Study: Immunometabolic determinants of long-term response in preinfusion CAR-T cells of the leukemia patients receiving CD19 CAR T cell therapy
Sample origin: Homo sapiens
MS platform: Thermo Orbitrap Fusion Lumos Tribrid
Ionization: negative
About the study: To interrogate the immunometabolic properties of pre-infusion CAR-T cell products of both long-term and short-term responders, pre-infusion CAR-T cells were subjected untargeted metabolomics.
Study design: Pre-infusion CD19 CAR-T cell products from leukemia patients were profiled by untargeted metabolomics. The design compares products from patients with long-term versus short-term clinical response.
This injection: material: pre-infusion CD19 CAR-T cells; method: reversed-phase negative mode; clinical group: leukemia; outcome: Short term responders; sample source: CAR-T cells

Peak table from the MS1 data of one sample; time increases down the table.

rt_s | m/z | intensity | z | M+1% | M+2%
15 | 511.7922 | 5.3e4 | - | - | -
17 | 129.0195 | 9.7e4 | - | - | -
18 | 145.0508 | 1.0e5 | - | - | -
18 | 126.9052 | 3.0e5 | - | - | -
18 | 123.0089 | 7.0e4 | - | - | -
19 | 239.9030 | 1.7e5 | - | - | -
19 | 375.8437 | 1.4e5 | - | - | -
19 | 407.7814 | 9.3e4 | - | - | -
19 | 615.7118 | 7.2e4 | 1 | 29 | -
19 | 159.8941 | 7.0e4 | - | - | -
19 | 116.0354 | 6.7e4 | - | - | -
19 | 241.8922 | 5.3e4 | - | - | -
19 | 465.7871 | 5.2e4 | - | - | -
19 | 469.7813 | 2.2e5 | 1 | 15 | -
19 | 274.8589 | 5.1e4 | - | - | -
20 | 233.9309 | 2.6e5 | - | - | -
20 | 202.0581 | 1.9e5 | - | - | -
20 | 198.9376 | 9.1e4 | - | - | -
20 | 285.9087 | 8.5e4 | - | - | -
20 | 156.8951 | 7.0e4 | - | - | -
20 | 523.7746 | 6.9e4 | - | - | -
20 | 163.9415 | 6.3e4 | - | - | -
20 | 566.7717 | 5.1e4 | - | - | -
20 | 492.7713 | 4.7e4 | - | - | -
20 | 187.8892 | 4.5e4 | - | - | -
20 | 227.8944 | 2.8e5 | - | - | -
20 | 205.9352 | 9.4e4 | - | - | -
20 | 199.9005 | 9.3e4 | - | - | -
20 | 395.7808 | 6.4e4 | - | - | -
20 | 223.9021 | 5.9e4 | - | - | -
20 | 122.8943 | 5.7e4 | - | - | -
20 | 164.8958 | 4.5e4 | - | - | -
21 | 162.8937 | 1.2e5 | - | - | -
21 | 137.8992 | 8.2e4 | - | - | -
21 | 467.7861 | 4.9e4 | - | - | -
21 | 184.8900 | 4.5e4 | - | - | -
21 | 116.9306 | 4.5e4 | - | - | -
22 | 202.4750 | 1.0e5 | - | - | -
22 | 202.0440 | 6.0e4 | - | - | -
22 | 202.0505 | 7.2e4 | - | - | -
23 | 257.9137 | 6.2e4 | - | - | -
23 | 160.8929 | 7.5e4 | - | - | -
23 | 157.0258 | 4.6e4 | - | - | -
24 | 123.9466 | 3.2e5 | - | - | -
24 | 135.9021 | 2.5e5 | - | - | -
24 | 126.9051 | 2.5e5 | - | - | -
24 | 197.9034 | 2.4e5 | - | - | -
24 | 143.9357 | 6.7e4 | - | - | -
24 | 190.8888 | 6.7e4 | - | - | -
24 | 348.8596 | 6.6e4 | - | - | -
24 | 128.0355 | 1.5e5 | - | - | -
24 | 237.9306 | 6.9e4 | - | - | -
25 | 117.0194 | 1.3e5 | - | - | -
25 | 131.0351 | 1.2e5 | - | - | -
25 | 143.0352 | 5.1e4 | - | - | -
26 | 217.8655 | 2.3e5 | - | - | -
26 | 252.9163 | 1.8e5 | - | - | -
26 | 242.8875 | 7.5e4 | - | - | -
27 | 201.6819 | 9.3e4 | - | - | -
27 | 202.4714 | 7.1e4 | - | - | -
28 | 202.0541 | 8.0e4 | - | - | -
28 | 224.9213 | 4.7e4 | - | - | -
28 | 121.0445 | 1.2e5 | - | - | -
28 | 127.8704 | 8.6e4 | - | - | -
28 | 162.0423 | 5.4e4 | - | - | -
29 | 205.8390 | 1.7e5 | - | - | -
29 | 207.8363 | 1.6e5 | - | - | -
29 | 125.8733 | 1.4e5 | - | - | -
29 | 161.0458 | 1.1e5 | - | - | -
29 | 356.8307 | 6.1e4 | - | - | -
29 | 159.8603 | 5.5e4 | - | - | -
29 | 209.8334 | 4.6e4 | - | - | -
30 | 114.9342 | 2.3e5 | - | - | -
30 | 157.8632 | 8.5e4 | - | - | -
30 | 135.0507 | 1.2e5 | - | - | -
32 | 118.9270 | 1.6e5 | - | - | -
33 | 123.9465 | 2.4e5 | - | - | -
33 | 126.9051 | 2.4e5 | - | - | -
34 | 350.8585 | 1.0e5 | - | - | -
34 | 420.8413 | 1.9e5 | - | - | -
34 | 500.7847 | 1.5e5 | - | - | -
34 | 311.8520 | 7.4e4 | - | - | -
34 | 502.7805 | 6.0e4 | - | - | -
34 | 202.0439 | 4.7e4 | - | - | -
34 | 324.8588 | 4.6e4 | - | - | -
35 | 114.9342 | 2.7e5 | - | - | -
35 | 309.8567 | 1.9e5 | - | - | -
35 | 101.9412 | 1.2e5 | - | - | -
35 | 202.4720 | 6.2e4 | - | - | -
38 | 278.8533 | 7.0e4 | - | - | -
38 | 446.7659 | 5.4e4 | - | - | -
38 | 114.9342 | 2.8e5 | - | - | -
38 | 123.9465 | 2.3e5 | - | - | -
38 | 378.7786 | 1.7e5 | - | - | -
38 | 116.9329 | 6.1e4 | - | - | -
38 | 329.8386 | 5.6e4 | - | - | -
39 | 126.9052 | 2.2e5 | - | - | -
40 | 174.8640 | 4.6e4 | - | - | -
40 | 262.8512 | 6.2e4 | - | - | -
41 | 171.9107 | 8.5e4 | - | - | -
41 | 173.8715 | 4.9e4 | - | - | -
42 | 114.9342 | 2.7e5 | - | - | -
42 | 259.8560 | 5.6e4 | - | - | -
43 | 216.8537 | 1.4e5 | - | - | -
43 | 197.8088 | 5.6e4 | - | - | -
43 | 195.8115 | 4.6e4 | - | - | -
44 | 145.9239 | 4.4e4 | - | - | -
44 | 119.9076 | 8.4e4 | - | - | -
44 | 163.8976 | 7.5e4 | - | - | -
44 | 482.8118 | 5.2e4 | - | - | -
44 | 130.9366 | 4.9e4 | - | - | -
44 | 147.9471 | 4.7e4 | - | - | -
45 | 116.9330 | 5.3e4 | - | - | -
46 | 375.8315 | 5.1e4 | - | - | -
46 | 116.9333 | 5.1e4 | - | - | -
46 | 132.9236 | 2.1e5 | - | - | -
46 | 306.9088 | 2.1e5 | - | - | -
46 | 320.8877 | 1.1e5 | - | - | -
46 | 421.8374 | 9.8e4 | 1 | 25 | -
46 | 184.9036 | 8.6e4 | - | - | -
46 | 246.9598 | 7.7e4 | 1 | 25 | -
46 | 317.9173 | 4.6e4 | - | - | -
47 | 178.9780 | 3.3e5 | - | - | -
47 | 206.9720 | 3.0e5 | - | - | -
47 | 118.9270 | 1.7e5 | - | - | -
47 | 289.9492 | 1.6e5 | - | - | -
47 | 148.9500 | 1.3e5 | 1 | 12 | 46
47 | 434.8669 | 8.6e4 | 1 | 29 | -
47 | 535.8192 | 5.6e4 | 1 | 44 | 60
47 | 244.9639 | 4.8e4 | - | - | -
47 | 128.9681 | 4.8e4 | - | - | -
47 | 265.8774 | 4.5e4 | - | - | -
47 | 402.9168 | 3.2e5 | 1 | 33 | 27
47 | 230.9089 | 3.2e5 | 1 | 24 | 10
47 | 386.9395 | 3.1e5 | - | - | -
47 | 389.8867 | 3.1e5 | 1 | 30 | 27
47 | 466.8341 | 1.9e5 | 1 | 22 | -
47 | 418.8910 | 1.7e5 | 1 | 28 | 59
47 | 405.8642 | 1.5e5 | 1 | 20 | -
47 | 388.9375 | 1.4e5 | 1 | 33 | 16
47 | 290.9487 | 1.4e5 | - | - | -
47 | 387.9407 | 1.4e5 | - | - | -
47 | 503.8670 | 1.3e5 | 1 | 41 | 43
47 | 134.8948 | 1.2e5 | - | - | -
47 | 102.9888 | 1.0e5 | - | - | -
47 | 298.8840 | 8.9e4 | - | - | -
47 | 519.8444 | 7.8e4 | 1 | 33 | -
47 | 347.8367 | 7.5e4 | 1 | 30 | -
47 | 175.9688 | 7.4e4 | - | - | -
47 | 500.9200 | 6.8e4 | - | - | -
47 | 116.9214 | 6.4e4 | - | - | -
47 | 502.9185 | 4.5e4 | - | - | -
48 | 100.9337 | 2.4e5 | - | - | -
48 | 146.9614 | 1.7e5 | - | - | -
48 | 156.9631 | 1.6e5 | 1 | 11 | 19
48 | 246.8865 | 1.1e5 | - | - | -
48 | 516.8971 | 9.3e4 | 1 | 43 | -
48 | 262.9302 | 8.5e4 | 1 | 26 | 56
48 | 202.4724 | 8.4e4 | - | - | -
48 | 291.8837 | 6.0e4 | - | - | -
48 | 423.8368 | 5.6e4 | - | - | -
48 | 273.9110 | 5.6e4 | - | - | -
48 | 344.8898 | 5.5e4 | - | - | -
48 | 291.9474 | 5.3e4 | - | - | -
48 | 314.8614 | 5.0e4 | - | - | -
48 | 308.9054 | 7.6e4 | - | - | -
48 | 200.9545 | 5.8e4 | - | - | -
48 | 436.8663 | 5.5e4 | - | - | -
50 | 132.9236 | 2.4e5 | - | - | -
50 | 408.9342 | 2.0e5 | - | - | -
50 | 343.8938 | 1.8e5 | - | - | -
50 | 340.9467 | 1.3e5 | 1 | 28 | -
50 | 457.8743 | 1.2e5 | - | - | -
50 | 356.9243 | 9.8e4 | - | - | -
50 | 303.9129 | 8.7e4 | - | - | -
50 | 202.0518 | 8.7e4 | - | - | -
50 | 372.8966 | 5.5e4 | - | - | -
50 | 489.8252 | 4.9e4 | - | - | -
50 | 242.9436 | 2.3e5 | - | - | -
50 | 411.8815 | 1.9e5 | - | - | -
50 | 420.8416 | 1.4e5 | - | - | -
50 | 310.9315 | 1.4e5 | - | - | -
50 | 479.8684 | 8.8e4 | - | - | -
50 | 329.8387 | 7.8e4 | - | - | -
50 | 173.0821 | 4.4e4 | - | - | -
51 | 634.8917 | 3.5e5 | - | - | -
51 | 498.9165 | 3.4e5 | - | - | -
51 | 365.8884 | 2.9e5 | - | - | -
51 | 184.9165 | 2.1e5 | - | - | -
51 | 378.9188 | 2.0e5 | - | - | -
51 | 582.8806 | 1.6e5 | - | - | -
51 | 258.9159 | 1.4e5 | - | - | -
51 | 718.8564 | 1.3e5 | - | - | -
51 | 367.9069 | 5.5e4 | - | - | -
51 | 507.8764 | 3.4e5 | - | - | -
51 | 200.9671 | 3.3e5 | - | - | -
51 | 326.9038 | 2.5e5 | - | - | -
51 | 446.9045 | 2.3e5 | - | - | -
51 | 396.8921 | 2.2e5 | - | - | -
51 | 702.8792 | 2.1e5 | - | - | -
51 | 598.8542 | 2.1e5 | - | - | -
51 | 274.8859 | 1.9e5 | - | - | -
51 | 666.8423 | 1.9e5 | - | - | -
51 | 575.8641 | 1.8e5 | - | - | -
51 | 501.8637 | 1.7e5 | - | - | -
51 | 433.8761 | 1.6e5 | - | - | -
51 | 334.9250 | 1.2e5 | - | - | -
51 | 328.9044 | 9.8e4 | - | - | -
51 | 110.9701 | 8.5e4 | - | - | -
51 | 398.8873 | 7.8e4 | - | - | -
51 | 129.9759 | 6.7e4 | - | - | -
52 | 342.8733 | 3.4e5 | - | - | -
52 | 410.8610 | 3.0e5 | - | - | -
52 | 478.8485 | 3.0e5 | - | - | -
52 | 462.8793 | 2.3e5 | - | - | -
52 | 643.8517 | 2.0e5 | - | - | -
52 | 614.8242 | 2.0e5 | - | - | -
52 | 711.8380 | 1.9e5 | - | - | -
52 | 530.8663 | 1.8e5 | - | - | -
52 | 779.8245 | 1.5e5 | - | - | -
52 | 954.7617 | 1.4e5 | - | - | -
52 | 797.8395 | 1.2e5 | - | - | -
52 | 847.8108 | 8.3e4 | - | - | -
52 | 580.8650 | 8.1e4 | - | - | -
52 | 297.9009 | 7.3e4 | - | - | -
52 | 546.8366 | 2.5e5 | - | - | -
52 | 682.8118 | 1.7e5 | - | - | -
52 | 771.8310 | 1.4e5 | - | - | -
52 | 752.3507 | 1.3e5 | - | - | -
52 | 737.8359 | 1.2e5 | - | - | -
52 | 786.3445 | 1.1e5 | 2 | 106 | -
52 | 201.6818 | 1.0e5 | - | - | -
52 | 637.8385 | 9.8e4 | - | - | -
53 | 951.4992 | 2.2e5 | - | - | -
53 | 448.8922 | 2.1e5 | - | - | -
53 | 378.8892 | 1.8e5 | - | - | -
53 | 446.8763 | 1.8e5 | - | - | -
53 | 941.7995 | 1.6e5 | - | - | -
53 | 886.7753 | 1.6e5 | - | - | -
53 | 750.8005 | 1.1e5 | - | - | -
53 | 1043.7828 | 1.0e5 | - | - | -
53 | 137.0358 | 9.0e4 | - | - | -
53 | 1042.1503 | 3.5e5 | - | - | -
53 | 1217.7626 | 2.2e5 | - | - | -
53 | 516.8798 | 2.2e5 | - | - | -
53 | 1002.4853 | 2.0e5 | - | - | -
53 | 1075.4616 | 1.8e5 | - | - | -
53 | 818.7881 | 1.6e5 | - | - | -
53 | 494.9121 | 1.4e5 | - | - | -
53 | 922.3189 | 1.2e5 | - | - | -
54 | 1235.2832 | 3.4e5 | - | - | -
54 | 1251.4365 | 3.1e5 | - | - | -
54 | 380.9046 | 2.1e5 | - | - | -
54 | 1161.4548 | 1.9e5 | - | - | -
54 | 1274.4349 | 1.8e5 | - | - | -
54 | 1042.8160 | 1.6e5 | - | - | -
54 | 1291.4351 | 1.4e5 | - | - | -
54 | 997.1587 | 1.4e5 | - | - | -
55 | 1183.4504 | 3.6e5 | - | - | -
55 | 1206.4475 | 3.1e5 | - | - | -
55 | 156.9757 | 3.1e5 | - | - | -
55 | 1019.8222 | 3.0e5 | - | - | -
55 | 1246.1139 | 3.0e5 | - | - | -
55 | 1209.2752 | 3.0e5 | 2 | 86 | -
55 | 1412.7387 | 3.0e5 | - | - | -
55 | 1211.4371 | 3.0e5 | - | - | -
55 | 1277.2624 | 2.7e5 | - | - | -
55 | 382.9204 | 2.7e5 | - | - | -
55 | 1480.7262 | 2.6e5 | - | - | -
55 | 1166.1123 | 2.5e5 | - | - | -
55 | 956.8219 | 2.5e5 | - | - | -
55 | 1025.1479 | 2.5e5 | - | - | -
55 | 584.8677 | 2.4e5 | - | - | -
55 | 1093.4690 | 2.4e5 | - | - | -
55 | 1042.4858 | 2.4e5 | - | - | -
55 | 1386.7306 | 2.4e5 | 1 | 113 | -
55 | 979.3072 | 2.3e5 | 2 | 126 | -
55 | 1143.4511 | 2.3e5 | - | - | -
55 | 1337.2642 | 2.3e5 | - | - | -
55 | 1161.1228 | 2.3e5 | - | - | -
55 | 1110.4726 | 2.2e5 | - | - | -
55 | 790.8467 | 2.2e5 | - | - | -
55 | 1223.7852 | 2.2e5 | - | - | -
55 | 1279.4245 | 2.1e5 | - | - | -
55 | 1364.7534 | 2.1e5 | - | - | -
55 | 951.8366 | 2.0e5 | - | - | -
55 | 1455.7321 | 2.0e5 | - | - | -
55 | 358.9228 | 1.8e5 | - | - | -
55 | 1342.0904 | 1.8e5 | - | - | -
55 | 1234.1011 | 1.8e5 | - | - | -
55 | 1342.4229 | 1.7e5 | - | - | -
55 | 984.8106 | 1.7e5 | - | - | -
55 | 1347.4111 | 1.6e5 | - | - | -
55 | 1133.1361 | 1.6e5 | - | - | -
55 | 1319.2455 | 1.5e5 | - | - | -
55 | 1189.4411 | 1.5e5 | - | - | -
55 | 980.1560 | 1.3e5 | - | - | -
55 | 1019.4864 | 3.5e5 | - | - | -
55 | 1087.4757 | 3.2e5 | - | - | -
55 | 1274.0990 | 3.2e5 | - | - | -
55 | 1352.7385 | 3.0e5 | 1 | 53 | -
55 | 654.8708 | 2.9e5 | - | - | -
55 | 722.8584 | 2.8e5 | 1 | 58 | -
55 | 974.1624 | 2.7e5 | - | - | -
55 | 1438.7403 | 2.7e5 | - | - | -
55 | 1318.7439 | 2.6e5 | - | - | -
55 | 1223.4491 | 2.5e5 | - | - | -
55 | 1243.2713 | 2.4e5 | - | - | -
55 | 1229.4421 | 2.4e5 | - | - | -
55 | 775.3446 | 2.2e5 | - | - | -
55 | 1184.1186 | 2.1e5 | - | - | -
55 | 1138.7917 | 2.1e5 | - | - | -
55 | 809.3383 | 1.9e5 | - | - | -
55 | 1302.4218 | 1.8e5 | 3 | 359 | -
55 | 1269.1090 | 1.7e5 | - | - | -
56 | 892.7965 | 3.1e5 | - | - | -
56 | 877.3242 | 2.9e5 | 2 | 128 | -
56 | 824.8098 | 2.8e5 | - | - | -
56 | 1020.7860 | 2.1e5 | - | - | -
56 | 1047.2935 | 2.0e5 | - | - | -
56 | 1054.7810 | 1.8e5 | - | - | -
56 | 1076.1307 | 1.7e5 | - | - | -
56 | 756.8224 | 3.3e5 | - | - | -
56 | 787.8480 | 3.1e5 | - | - | -
56 | 651.8722 | 2.7e5 | - | - | -
56 | 986.7935 | 2.6e5 | - | - | -
56 | 923.8219 | 2.0e5 | - | - | -
56 | 829.8275 | 2.0e5 | - | - | -
56 | 128.9599 | 1.5e5 | - | - | -
58 | 318.8514 | 3.3e5 | - | - | -
58 | 342.8749 | 3.2e5 | - | - | -
58 | 434.7689 | 3.0e5 | - | - | -
58 | 280.8747 | 2.1e5 | - | - | -
58 | 353.0096 | 1.8e5 | - | - | -
58 | 298.8669 | 1.3e5 | - | - | -
59 | 138.9152 | 3.5e5 | - | - | -
59 | 598.7879 | 3.3e5 | - | - | -
59 | 494.7250 | 3.3e5 | - | - | -
59 | 572.7647 | 3.0e5 | - | - | -
59 | 538.7852 | 2.9e5 | - | - | -
59 | 410.8209 | 2.9e5 | - | - | -
59 | 197.9720 | 2.8e5 | - | - | -
59 | 358.8703 | 2.8e5 | - | - | -
59 | 438.8105 | 2.7e5 | - | - | -
59 | 408.7763 | 2.6e5 | - | - | -
59 | 363.9259 | 2.6e5 | - | - | -
59 | 656.7468 | 2.5e5 | - | - | -
59 | 652.7058 | 2.4e5 | - | - | -
59 | 406.7787 | 2.4e5 | - | - | -
59 | 259.9711 | 2.4e5 | - | - | -
59 | 654.7024 | 2.3e5 | - | - | -
59 | 348.8201 | 2.2e5 | - | - | -
59 | 596.9693 | 2.2e5 | - | - | -
59 | 379.9303 | 2.1e5 | - | - | -
59 | 446.6718 | 2.0e5 | - | - | -
59 | 117.9290 | 1.9e5 | - | - | -
59 | 514.7583 | 1.9e5 | - | - | -
59 | 398.8180 | 1.9e5 | - | - | -
59 | 634.7657 | 1.8e5 | - | - | -
59 | 490.7597 | 1.7e5 | - | - | -
59 | 718.7480 | 1.7e5 | - | - | -
59 | 288.8172 | 1.6e5 | - | - | -
59 | 142.9756 | 1.6e5 | - | - | -
59 | 714.7050 | 1.4e5 | - | - | -
59 | 183.9632 | 1.4e5 | - | - | -
59 | 214.0492 | 3.4e5 | - | - | -
59 | 132.0307 | 3.2e5 | - | - | -
59 | 170.9028 | 2.6e5 | - | - | -
59 | 168.0437 | 2.4e5 | - | - | -
60 | 232.9029 | 1.7e5 | - | - | -
60 | 296.8957 | 1.1e5 | - | - | -
60 | 674.7837 | 1.5e5 | - | - | -
60 | 121.0448 | 1.1e5 | - | - | -
60 | 794.7434 | 9.8e4 | - | - | -
60 | 330.8803 | 4.8e4 | - | - | -
60 | 208.8118 | 4.7e4 | - | - | -
60 | 161.8764 | 4.6e4 | - | - | -
61 | 207.8114 | 3.4e5 | - | - | -
61 | 128.0358 | 3.4e5 | - | - | -
61 | 211.8059 | 2.5e5 | - | - | -
61 | 266.0055 | 1.9e5 | - | - | -
61 | 772.7609 | 8.8e4 | - | - | -
61 | 630.8207 | 5.0e4 | - | - | -
62 | 547.1706 | 3.4e5 | 1 | 21 | -
62 | 716.9828 | 3.0e5 | - | - | -
62 | 158.9259 | 2.8e5 | - | - | -
62 | 292.9243 | 2.8e5 | - | - | -
62 | 473.0226 | 2.7e5 | - | - | -
62 | 242.0805 | 2.0e5 | - | - | -
62 | 695.0008 | 1.9e5 | - | - | -
62 | 475.0198 | 1.9e5 | - | - | -
62 | 173.8433 | 1.8e5 | - | - | -
62 | 537.0206 | 1.8e5 | - | - | -
62 | 169.8348 | 1.8e5 | - | - | -
62 | 221.0533 | 1.7e5 | - | - | -
62 | 321.8097 | 1.7e5 | - | - | -
62 | 354.0738 | 1.6e5 | - | - | -
62 | 836.9423 | 1.5e5 | - | - | -
62 | 167.8374 | 1.3e5 | - | - | -
62 | 654.9827 | 1.1e5 | - | - | -
